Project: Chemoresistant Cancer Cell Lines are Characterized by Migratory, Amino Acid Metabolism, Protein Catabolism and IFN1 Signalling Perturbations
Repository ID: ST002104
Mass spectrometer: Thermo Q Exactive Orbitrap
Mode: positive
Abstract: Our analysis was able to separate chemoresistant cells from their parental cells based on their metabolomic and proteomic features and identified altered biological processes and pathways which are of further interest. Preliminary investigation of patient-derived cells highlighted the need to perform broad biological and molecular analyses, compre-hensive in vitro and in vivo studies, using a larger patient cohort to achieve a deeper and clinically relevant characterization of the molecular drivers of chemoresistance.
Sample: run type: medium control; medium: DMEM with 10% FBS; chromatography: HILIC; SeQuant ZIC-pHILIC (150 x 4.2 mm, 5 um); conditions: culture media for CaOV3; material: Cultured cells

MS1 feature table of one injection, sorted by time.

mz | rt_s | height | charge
445.1317 | 657 | 7.6e5 | -
300.1950 | 657 | 4.8e5 | -
191.1027 | 658 | 2.3e6 | -
238.9146 | 658 | 1.2e6 | -
950.8171 | 658 | 1.1e6 | -
372.7509 | 658 | 7.7e5 | -
160.1079 | 658 | 6.1e5 | -
146.9639 | 658 | 6.0e5 | -
322.8672 | 658 | 5.7e5 | -
146.9343 | 658 | 4.8e5 | -
445.1646 | 659 | 2.8e6 | 1
500.7128 | 659 | 1.1e6 | -
258.1085 | 659 | 9.9e5 | -
146.9926 | 659 | 9.9e5 | -
227.1874 | 659 | 6.9e5 | -
262.1284 | 660 | 5.8e5 | -
162.1126 | 660 | 4.6e5 | -
165.0869 | 660 | 4.6e5 | -
506.7079 | 661 | 1.1e6 | -
159.0765 | 661 | 6.2e5 | -
229.2719 | 661 | 4.8e5 | -
178.0863 | 662 | 1.5e6 | -
112.0507 | 662 | 1.3e6 | -
133.0999 | 662 | 6.1e5 | -
167.0913 | 662 | 5.6e5 | -
414.7807 | 662 | 9.0e5 | -
90.0914 | 662 | 6.4e5 | -
184.0721 | 662 | 6.0e5 | -
194.0223 | 663 | 1.7e6 | -
295.1290 | 663 | 7.5e5 | -
247.1399 | 663 | 7.0e5 | -
416.7784 | 663 | 6.5e5 | -
249.1846 | 663 | 6.1e5 | -
232.1906 | 663 | 6.0e5 | -
144.9666 | 664 | 1.9e6 | -
349.2646 | 664 | 1.6e6 | 2
212.1286 | 664 | 1.1e6 | -
135.0347 | 664 | 9.3e5 | -
104.9591 | 664 | 6.5e5 | -
356.2792 | 664 | 5.3e5 | -
131.0704 | 664 | 4.9e5 | -
172.0403 | 665 | 2.2e6 | -
150.1073 | 665 | 1.7e6 | -
950.9289 | 665 | 1.3e6 | -
166.9804 | 665 | 7.7e5 | -
343.9370 | 666 | 2.3e6 | -
150.0317 | 666 | 1.1e6 | -
331.2543 | 666 | 1.1e6 | -
128.0707 | 666 | 8.8e5 | -
134.0310 | 666 | 7.7e5 | -
120.0656 | 666 | 6.6e5 | -
229.1010 | 666 | 6.1e5 | -
341.9393 | 667 | 2.8e6 | -
432.8701 | 667 | 9.3e5 | -
191.0849 | 667 | 8.5e5 | -
88.0757 | 667 | 8.1e5 | -
345.9352 | 668 | 9.5e5 | -
212.0679 | 668 | 9.4e5 | -
591.6434 | 668 | 7.5e5 | -
321.0917 | 668 | 7.1e5 | -
229.1814 | 668 | 6.2e5 | -
299.1089 | 668 | 6.1e5 | -
158.0680 | 669 | 1.2e6 | -
155.0689 | 669 | 8.8e5 | -
241.1543 | 669 | 7.1e5 | -
171.1492 | 669 | 6.1e5 | -
87.0263 | 669 | 6.0e5 | -
102.0551 | 670 | 2.7e6 | -
254.0101 | 670 | 2.6e6 | -
855.8378 | 670 | 1.3e6 | -
131.9617 | 670 | 8.8e5 | -
109.0634 | 670 | 8.5e5 | -
376.2255 | 670 | 7.2e5 | -
212.0135 | 670 | 7.0e5 | -
340.7387 | 671 | 6.5e5 | -
90.0372 | 671 | 5.0e5 | -
138.0489 | 672 | 2.6e6 | -
238.9909 | 672 | 5.7e5 | -
150.0821 | 672 | 3.3e6 | -
502.7113 | 672 | 2.5e6 | -
212.1347 | 672 | 1.3e6 | -
170.1175 | 672 | 1.1e6 | -
324.8655 | 672 | 8.4e5 | -
383.2171 | 672 | 7.8e5 | -
186.1239 | 672 | 7.6e5 | -
322.8275 | 672 | 7.0e5 | -
144.9573 | 672 | 7.0e5 | -
227.1875 | 672 | 5.9e5 | -
212.1772 | 672 | 5.5e5 | -
145.0044 | 673 | 2.2e6 | -
504.7091 | 673 | 2.1e6 | -
212.1162 | 673 | 1.8e6 | -
256.0078 | 673 | 1.1e6 | -
259.0202 | 673 | 1.0e6 | -
855.7378 | 673 | 8.6e5 | -
184.0720 | 673 | 5.6e5 | -
157.0609 | 673 | 5.4e5 | -
277.2294 | 673 | 4.7e5 | -
194.1175 | 674 | 3.3e6 | -
138.0549 | 674 | 3.3e6 | -
144.9617 | 674 | 2.6e6 | -
227.6770 | 674 | 1.5e6 | -
950.7062 | 674 | 1.4e6 | -
146.9596 | 674 | 1.2e6 | -
354.1480 | 674 | 8.6e5 | -
322.8671 | 674 | 7.1e5 | -
100.1121 | 674 | 6.2e5 | -
351.2498 | 674 | 6.2e5 | -
151.8615 | 674 | 5.2e5 | -
205.0648 | 674 | 4.8e5 | -
856.0390 | 675 | 1.2e6 | -
144.9380 | 675 | 8.8e5 | -
261.1443 | 675 | 6.7e5 | -
417.7748 | 676 | 2.2e6 | -
240.1098 | 676 | 1.4e6 | -
387.2486 | 676 | 1.1e6 | -
127.0728 | 676 | 9.3e5 | -
950.5951 | 676 | 9.1e5 | -
600.4050 | 676 | 8.0e5 | -
950.4794 | 676 | 6.5e5 | -
171.1490 | 676 | 5.3e5 | -
103.9507 | 676 | 4.9e5 | -
112.0870 | 677 | 3.3e6 | -
243.0530 | 677 | 1.8e6 | -
855.8372 | 677 | 1.7e6 | -
697.9927 | 677 | 1.3e6 | -
160.0605 | 677 | 1.1e6 | -
372.7512 | 677 | 8.6e5 | -
206.0914 | 677 | 5.5e5 | -
191.0551 | 678 | 1.4e6 | -
159.0916 | 678 | 1.2e6 | -
349.7663 | 678 | 7.9e5 | -
172.1164 | 678 | 7.8e5 | -
431.1690 | 678 | 6.7e5 | -
170.0602 | 678 | 6.4e5 | -
422.2181 | 679 | 1.7e6 | -
315.1583 | 679 | 1.2e6 | -
95.0605 | 679 | 1.1e6 | -
212.1280 | 679 | 9.0e5 | -
143.0731 | 679 | 5.2e5 | -
409.1868 | 680 | 3.2e6 | -
118.0653 | 680 | 2.0e6 | -
199.0635 | 680 | 1.2e6 | -
257.1512 | 680 | 1.2e6 | -
423.1828 | 680 | 9.8e5 | -
144.0656 | 680 | 5.2e5 | -
193.1418 | 681 | 1.9e6 | -
146.0601 | 681 | 1.7e6 | -
429.2158 | 681 | 1.4e6 | -
212.1121 | 681 | 1.1e6 | -
400.2438 | 681 | 1.0e6 | -
249.0610 | 681 | 9.9e5 | -
575.1292 | 681 | 9.3e5 | -
199.1011 | 681 | 7.8e5 | -
279.1587 | 681 | 7.3e5 | -
950.8179 | 682 | 1.9e6 | -
144.0809 | 682 | 1.3e6 | -
175.0714 | 682 | 9.4e5 | -
117.0573 | 682 | 6.0e5 | -
300.2052 | 682 | 5.7e5 | -
147.0283 | 682 | 5.6e5 | -
125.9536 | 682 | 4.7e5 | -
951.0410 | 682 | 1.7e6 | -
228.0825 | 682 | 7.8e5 | -
308.0457 | 683 | 3.1e6 | -
217.1237 | 683 | 2.2e6 | -
310.0439 | 683 | 1.4e6 | -
410.1897 | 683 | 9.3e5 | -
1069.5415 | 683 | 8.2e5 | -
416.7787 | 683 | 7.4e5 | -
278.1233 | 683 | 6.6e5 | -
239.1271 | 683 | 5.0e5 | -
283.8176 | 684 | 2.7e6 | -
132.0809 | 684 | 8.4e5 | -
321.0762 | 684 | 7.3e5 | -
231.1338 | 684 | 6.0e5 | -
245.1856 | 684 | 5.6e5 | -
351.2501 | 685 | 8.8e5 | -
172.1334 | 685 | 7.0e5 | -
222.0973 | 686 | 3.2e6 | -
328.8417 | 686 | 3.1e6 | -
281.8198 | 686 | 1.9e6 | -
855.9397 | 686 | 1.8e6 | -
145.0293 | 686 | 1.1e6 | -
146.9993 | 686 | 9.0e5 | -
224.1129 | 686 | 8.3e5 | -
186.0762 | 686 | 7.9e5 | -
698.3259 | 686 | 7.8e5 | -
147.0042 | 686 | 7.4e5 | -
134.0813 | 686 | 6.9e5 | -
133.0720 | 686 | 6.2e5 | -
422.1824 | 686 | 5.1e5 | -
114.0916 | 686 | 4.6e5 | -
139.0181 | 686 | 4.6e5 | -
204.0868 | 687 | 3.2e6 | -
195.1347 | 687 | 2.9e6 | -
146.9331 | 687 | 5.5e5 | -
144.9977 | 688 | 1.8e6 | -
276.1957 | 688 | 1.4e6 | -
244.0791 | 688 | 1.3e6 | -
145.0059 | 689 | 1.6e6 | -
146.9897 | 689 | 1.4e6 | -
212.8971 | 690 | 9.4e5 | -
330.1236 | 691 | 8.3e5 | -
856.1385 | 691 | 7.2e5 | -
277.2295 | 691 | 6.5e5 | -
246.8762 | 691 | 6.1e5 | -
147.9775 | 692 | 1.7e6 | -
146.9926 | 692 | 1.4e6 | -
215.0353 | 692 | 8.7e5 | -
391.2836 | 692 | 8.6e5 | -
333.8112 | 692 | 6.3e5 | -
158.1173 | 692 | 6.2e5 | -
227.1873 | 692 | 6.1e5 | -
212.0563 | 692 | 5.1e5 | -
239.1390 | 692 | 4.6e5 | -
144.9661 | 693 | 1.6e6 | -
244.8783 | 693 | 1.2e6 | -
242.8805 | 693 | 9.5e5 | -
1069.9217 | 693 | 5.5e5 | -
189.0870 | 693 | 5.4e5 | -
285.8167 | 693 | 1.5e6 | -
196.8844 | 693 | 1.4e6 | -
240.9889 | 693 | 1.1e6 | -
144.9383 | 693 | 1.0e6 | -
145.0304 | 693 | 1.0e6 | -
319.0544 | 693 | 7.4e5 | -
222.1124 | 693 | 6.9e5 | -
175.0229 | 693 | 4.9e5 | -
104.0707 | 694 | 3.4e6 | -
162.1126 | 694 | 1.5e6 | -
210.8989 | 694 | 1.0e6 | -
212.1291 | 694 | 9.8e5 | -
147.0004 | 694 | 9.7e5 | -
229.1813 | 694 | 7.3e5 | -
104.9590 | 694 | 6.2e5 | -
246.0956 | 694 | 5.1e5 | -
422.7436 | 694 | 4.9e5 | -
325.8488 | 695 | 3.0e6 | -
266.0745 | 695 | 3.0e6 | -
455.1808 | 695 | 2.2e6 | -
107.9669 | 695 | 7.2e5 | -
120.0656 | 695 | 6.9e5 | -
249.1847 | 695 | 6.5e5 | -
347.0403 | 695 | 5.9e5 | -
256.1143 | 695 | 5.1e5 | -
477.1632 | 696 | 9.9e5 | -
233.9392 | 696 | 7.3e5 | -
487.1786 | 697 | 2.9e6 | -
119.0162 | 697 | 2.3e6 | -
238.9911 | 697 | 2.0e6 | -
1069.6705 | 697 | 7.3e5 | -
153.0406 | 697 | 7.0e5 | -
176.0917 | 697 | 6.7e5 | -
298.1665 | 697 | 6.4e5 | -
151.8616 | 697 | 6.0e5 | -
144.9917 | 698 | 2.9e6 | -
127.0502 | 698 | 1.8e6 | -
136.0427 | 699 | 1.1e6 | -
147.0764 | 699 | 4.7e5 | -
245.0964 | 700 | 2.1e6 | -
413.2887 | 700 | 6.8e5 | -
855.8393 | 701 | 2.0e6 | -
149.1001 | 701 | 1.8e6 | -
253.1088 | 701 | 1.5e6 | -
359.1846 | 701 | 7.1e5 | -
100.0507 | 701 | 6.2e5 | -
212.1746 | 701 | 5.6e5 | -
260.2222 | 701 | 4.8e5 | -
855.7371 | 702 | 1.3e6 | -
600.4047 | 702 | 7.2e5 | -
249.0206 | 702 | 7.0e5 | -
157.0610 | 702 | 6.9e5 | -
123.9549 | 702 | 6.9e5 | -
486.1794 | 702 | 6.7e5 | -
252.1121 | 702 | 4.6e5 | -
144.9632 | 703 | 1.9e6 | -
153.8595 | 703 | 6.2e5 | -
375.2388 | 703 | 6.0e5 | -
213.1232 | 703 | 5.4e5 | -
123.0652 | 703 | 4.7e5 | -
272.2331 | 703 | 4.7e5 | -
275.0904 | 703 | 3.2e6 | -
950.7095 | 703 | 1.2e6 | -
244.0658 | 703 | 1.0e6 | -
269.1390 | 703 | 9.7e5 | -
950.5977 | 703 | 9.1e5 | -
146.9632 | 703 | 8.7e5 | -
274.0944 | 703 | 8.5e5 | -
90.0914 | 703 | 6.5e5 | -
144.1021 | 703 | 5.8e5 | -
322.8672 | 703 | 5.7e5 | -
1069.7940 | 704 | 1.2e6 | -
212.1340 | 704 | 6.8e5 | -
856.1387 | 705 | 1.2e6 | -
278.1233 | 705 | 1.0e6 | -
120.9821 | 705 | 5.0e5 | -
951.1504 | 706 | 2.0e6 | -
1069.5447 | 706 | 1.0e6 | -
356.2793 | 706 | 6.8e5 | -
106.0864 | 707 | 1.5e6 | -
173.0421 | 708 | 1.3e6 | -
149.0233 | 708 | 9.0e5 | -
227.1873 | 708 | 6.1e5 | -
332.1447 | 708 | 4.9e5 | -
234.0115 | 708 | 4.5e5 | -
144.9351 | 709 | 1.1e6 | -
175.0715 | 709 | 9.1e5 | -
191.0290 | 709 | 6.9e5 | -
279.1588 | 709 | 5.8e5 | -
145.0295 | 710 | 1.0e6 | -
217.0683 | 711 | 6.8e5 | -
147.0041 | 711 | 6.8e5 | -
147.0261 | 711 | 5.1e5 | -
478.1467 | 712 | 1.0e6 | -
245.0769 | 712 | 9.0e5 | -
305.2284 | 712 | 6.3e5 | -
125.9536 | 712 | 6.2e5 | -
273.1082 | 712 | 6.0e5 | -
951.3745 | 712 | 5.7e5 | -
277.0824 | 712 | 5.3e5 | -
327.8465 | 713 | 1.4e6 | -
146.9683 | 713 | 1.2e6 | -
204.0300 | 713 | 8.5e5 | -
235.8884 | 713 | 6.4e5 | -
128.9535 | 713 | 5.9e5 | -
151.0966 | 713 | 4.8e5 | -
232.0140 | 714 | 9.1e5 | -
171.0893 | 714 | 7.2e5 | -
277.2292 | 714 | 6.8e5 | -
139.0180 | 714 | 6.3e5 | -
97.9915 | 714 | 4.6e5 | -
472.3765 | 715 | 7.1e5 | -
172.1163 | 715 | 6.5e5 | -
600.4046 | 715 | 6.3e5 | -
951.2606 | 715 | 5.8e5 | -
276.1444 | 715 | 5.0e5 | -
124.0871 | 716 | 2.8e6 | -
144.9666 | 716 | 1.7e6 | -
143.0816 | 716 | 1.4e6 | -
242.7921 | 717 | 4.8e5 | -
203.1391 | 718 | 2.1e6 | -
144.9602 | 718 | 1.4e6 | -
212.0573 | 718 | 9.3e5 | -
146.9588 | 718 | 7.6e5 | -
212.1227 | 719 | 1.1e6 | -
131.0896 | 719 | 5.5e5 | -
413.2883 | 719 | 5.3e5 | -
214.0999 | 721 | 2.4e6 | -
127.0503 | 721 | 1.5e6 | -
118.1034 | 722 | 2.7e6 | -
212.0784 | 722 | 1.9e6 | -
212.1162 | 722 | 1.6e6 | -
145.0055 | 722 | 1.5e6 | -
115.0503 | 722 | 1.1e6 | -
224.1127 | 722 | 6.4e5 | -
212.0172 | 722 | 5.6e5 | -
118.0794 | 723 | 3.3e6 | -
118.0537 | 723 | 1.9e6 | -
373.1376 | 723 | 7.0e5 | -
90.0550 | 723 | 5.9e5 | -
100.1123 | 723 | 5.9e5 | -
331.1695 | 723 | 4.7e5 | -
950.9298 | 724 | 2.0e6 | -
194.0846 | 724 | 1.3e6 | -
322.8275 | 724 | 6.5e5 | -
529.1491 | 724 | 6.4e5 | -
331.7557 | 724 | 5.3e5 | -
133.0609 | 724 | 2.4e6 | -
241.1545 | 724 | 8.1e5 | -
187.1076 | 724 | 6.6e5 | -
159.1129 | 725 | 2.0e6 | -
221.0348 | 725 | 1.9e6 | -
162.0503 | 725 | 1.6e6 | -
140.0683 | 725 | 9.0e5 | -
257.0746 | 725 | 7.1e5 | -
500.2968 | 725 | 7.0e5 | -
245.1496 | 725 | 6.2e5 | -
301.1112 | 725 | 6.1e5 | -
146.9647 | 725 | 5.9e5 | -
701.4923 | 725 | 5.6e5 | -
225.1316 | 725 | 5.1e5 | -
119.0836 | 726 | 2.3e6 | -
950.5990 | 726 | 2.1e6 | -
296.0790 | 726 | 1.9e6 | 1
156.1020 | 726 | 1.7e6 | -
413.1578 | 726 | 1.2e6 | -
856.0381 | 726 | 1.1e6 | -
123.0968 | 726 | 1.1e6 | -
89.1074 | 726 | 6.8e5 | -
876.8829 | 726 | 5.7e5 | -
390.1905 | 726 | 4.9e5 | -
414.1581 | 727 | 1.3e6 | -
233.9273 | 727 | 7.5e5 | -
383.2171 | 727 | 6.1e5 | -
212.0741 | 728 | 2.0e6 | -
118.1190 | 728 | 2.0e6 | -
118.0508 | 728 | 1.7e6 | -
207.0191 | 728 | 1.6e6 | -
330.1770 | 728 | 1.6e6 | -
